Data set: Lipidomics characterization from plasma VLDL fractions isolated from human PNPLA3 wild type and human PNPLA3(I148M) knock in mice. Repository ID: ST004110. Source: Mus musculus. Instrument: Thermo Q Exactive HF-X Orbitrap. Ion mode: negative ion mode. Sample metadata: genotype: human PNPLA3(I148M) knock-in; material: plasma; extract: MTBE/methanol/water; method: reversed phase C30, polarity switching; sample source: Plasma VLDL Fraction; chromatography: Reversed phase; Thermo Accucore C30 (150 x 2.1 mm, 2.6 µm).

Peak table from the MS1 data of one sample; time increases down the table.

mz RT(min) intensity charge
666.6050 18.20 1.9e5 -
250.1602 18.20 7.5e4 -
247.7949 18.20 7.2e4 -
235.9192 18.21 6.8e4 -
247.9835 18.23 6.9e4 -
248.8282 18.24 1.1e5 -
218.0780 18.24 9.6e4 -
374.9069 18.24 6.3e4 -
292.0903 18.24 5.7e4 -
731.6224 18.27 8.7e4 -
244.1067 18.27 7.0e4 -
500.4392 18.29 6.3e4 -
550.9449 18.30 8.3e4 -
582.8820 18.31 5.8e4 -
228.9639 18.31 5.8e4 -
315.0820 18.33 9.0e4 -
859.6925 18.34 2.2e5 1
443.1513 18.34 1.2e5 -
713.6211 18.34 1.0e5 -
496.4825 18.34 9.5e4 -
262.9896 18.36 7.4e4 -
337.9063 18.36 5.9e4 -
257.1258 18.37 6.0e4 -
346.9975 18.39 9.6e4 -
224.8665 18.40 1.4e5 -
317.9655 18.40 9.3e4 -
285.9091 18.42 8.0e4 -
239.9028 18.42 6.8e4 -
219.0983 18.43 9.0e4 -
235.9192 18.45 8.3e4 -
266.9104 18.45 8.0e4 -
425.4004 18.45 7.2e4 -
510.4977 18.46 7.5e4 -
920.9510 18.46 6.5e4 -
428.9639 18.46 6.4e4 -
485.4208 18.46 4.7e4 -
991.9042 18.48 1.1e5 -
385.9391 18.48 9.4e4 -
414.1247 18.48 7.7e4 -
1079.8586 18.49 1.8e5 1
304.9143 18.49 6.8e4 -
736.5857 18.49 6.5e4 -
840.9462 18.52 1.0e5 -
358.0863 18.52 8.7e4 -
731.6230 18.52 8.6e4 -
1029.8700 18.52 8.0e4 -
556.5012 18.53 8.9e4 -
536.8637 18.53 6.7e4 -
241.0946 18.55 9.5e4 -
344.0909 18.55 7.9e4 -
247.9836 18.55 6.7e4 -
758.9423 18.55 6.1e4 -
413.0908 18.56 1.1e5 -
375.1643 18.56 9.7e4 -
371.9015 18.56 9.5e4 -
250.1603 18.56 9.1e4 -
484.9549 18.56 8.6e4 -
483.4428 18.58 9.1e4 -
207.9309 18.58 8.5e4 -
427.1564 18.58 8.0e4 -
331.1130 18.58 7.4e4 -
304.9144 18.58 6.9e4 -
372.1271 18.59 1.1e5 -
565.5569 18.59 9.4e4 -
396.8917 18.59 6.6e4 -
534.9308 18.59 5.0e4 -
238.9318 18.62 9.9e4 -
772.9583 18.62 7.3e4 -
386.1298 18.62 6.8e4 -
541.4831 18.62 6.1e4 -
568.8927 18.64 1.1e5 -
225.8969 18.64 6.3e4 -
500.4388 18.64 5.6e4 -
367.9070 18.65 9.5e4 -
399.9601 18.65 8.7e4 -
285.9673 18.65 8.0e4 -
513.4514 18.65 7.6e4 -
236.1057 18.67 8.4e4 -
709.6473 18.68 8.5e4 -
656.8869 18.68 6.5e4 -
425.4006 18.70 9.3e4 -
374.9070 18.70 7.5e4 -
385.9389 18.70 6.8e4 -
510.4976 18.71 1.0e5 -
249.1160 18.73 1.0e5 -
743.5951 18.73 6.8e4 -
457.1668 18.73 6.6e4 -
455.1517 18.74 1.0e5 -
357.1168 18.74 9.5e4 -
266.9103 18.74 8.3e4 -
467.9482 18.74 7.6e4 2
260.9159 18.74 7.2e4 -
495.4788 18.75 1.9e5 -
208.0725 18.75 9.4e4 -
301.5243 18.77 7.3e4 -
920.9522 18.77 7.2e4 -
421.9425 18.77 5.6e4 -
300.9760 18.78 7.1e4 -
313.0465 18.80 8.2e4 -
542.8547 18.80 7.4e4 -
579.5724 18.80 7.0e4 -
427.1567 18.80 6.2e4 -
736.5863 18.80 6.0e4 -
292.0902 18.81 8.8e4 -
582.8818 18.81 7.3e4 -
238.0077 18.81 6.4e4 -
262.9896 18.83 8.2e4 -
550.8805 18.83 7.7e4 -
652.8282 18.83 6.1e4 -
536.9292 18.84 1.2e5 -
654.8257 18.84 9.7e4 -
243.1027 18.84 6.7e4 -
482.9574 18.86 9.8e4 -
245.9889 18.86 7.0e4 -
614.9537 18.86 6.4e4 -
315.0820 18.87 9.4e4 -
656.8229 18.87 9.2e4 -
758.9428 18.89 8.2e4 -
472.9152 18.89 7.2e4 -
793.6289 18.89 6.6e4 -
455.4115 18.89 5.7e4 -
248.8305 18.90 1.1e5 -
246.1212 18.90 6.9e4 -
229.1080 18.90 5.6e4 -
634.8815 18.92 7.6e4 -
208.0493 18.92 5.9e4 -
838.9482 18.93 1.5e5 -
762.6023 18.93 1.0e5 -
719.5872 18.93 9.6e4 -
304.9145 18.93 6.6e4 -
248.7296 18.94 1.3e5 -
248.8268 18.96 9.5e4 -
385.9388 18.96 8.1e4 -
582.9093 18.96 7.3e4 -
439.8887 18.96 7.1e4 -
247.7948 18.97 8.6e4 -
496.4831 18.97 7.7e4 -
264.9343 18.99 1.1e5 -
610.8422 18.99 5.8e4 -
248.9323 19.00 1.1e5 -
344.0907 19.00 9.3e4 -
411.3849 19.00 5.7e4 -
208.0725 19.02 5.3e4 -
425.4002 19.03 8.4e4 -
241.0948 19.05 7.3e4 -
656.8862 19.05 7.3e4 -
248.7296 19.06 1.1e5 -
736.5862 19.06 9.3e4 -
400.1086 19.06 7.2e4 -
772.9578 19.06 6.7e4 -
224.8683 19.08 1.6e5 -
539.5050 19.08 1.4e5 -
483.4429 19.08 1.0e5 -
553.5216 19.08 8.1e4 -
314.1087 19.08 7.6e4 -
694.6367 19.09 2.1e5 1
584.5333 19.09 8.4e4 -
228.9052 19.09 8.1e4 -
552.9427 19.09 6.7e4 -
371.1686 19.12 7.1e4 -
442.8944 19.12 7.1e4 -
509.4943 19.14 2.0e5 -
248.9346 19.14 9.2e4 -
731.6216 19.14 5.3e4 -
595.5686 19.15 7.9e4 -
235.9192 19.15 6.9e4 -
484.9547 19.16 1.0e5 -
315.0820 19.16 9.2e4 -
568.8929 19.16 9.1e4 -
624.8593 19.16 9.0e4 -
428.1014 19.16 8.3e4 -
236.1056 19.16 7.6e4 -
348.8697 19.18 1.1e5 -
385.9389 19.18 9.0e4 -
375.1640 19.18 7.4e4 -
232.9319 19.19 1.2e5 -
579.5724 19.19 8.5e4 -
496.4826 19.21 6.0e4 -
690.9554 19.22 1.1e5 -
511.4736 19.22 8.9e4 -
500.9070 19.22 7.7e4 -
285.9676 19.22 6.8e4 -
343.1738 19.22 6.7e4 -
260.9160 19.22 6.2e4 -
840.9460 19.24 1.4e5 -
411.3849 19.24 4.9e4 -
266.9103 19.27 1.0e5 -
362.9414 19.27 9.4e4 -
200.9190 19.28 1.3e5 -
390.8706 19.28 6.3e4 -
414.1246 19.30 1.0e5 -
241.0945 19.30 9.7e4 -
540.8579 19.30 9.4e4 -
654.8260 19.30 8.4e4 -
300.9757 19.30 7.6e4 -
455.1515 19.31 9.6e4 -
538.5297 19.31 7.3e4 -
396.8913 19.33 7.2e4 -
523.5099 19.34 2.0e5 -
568.8925 19.34 1.1e5 -
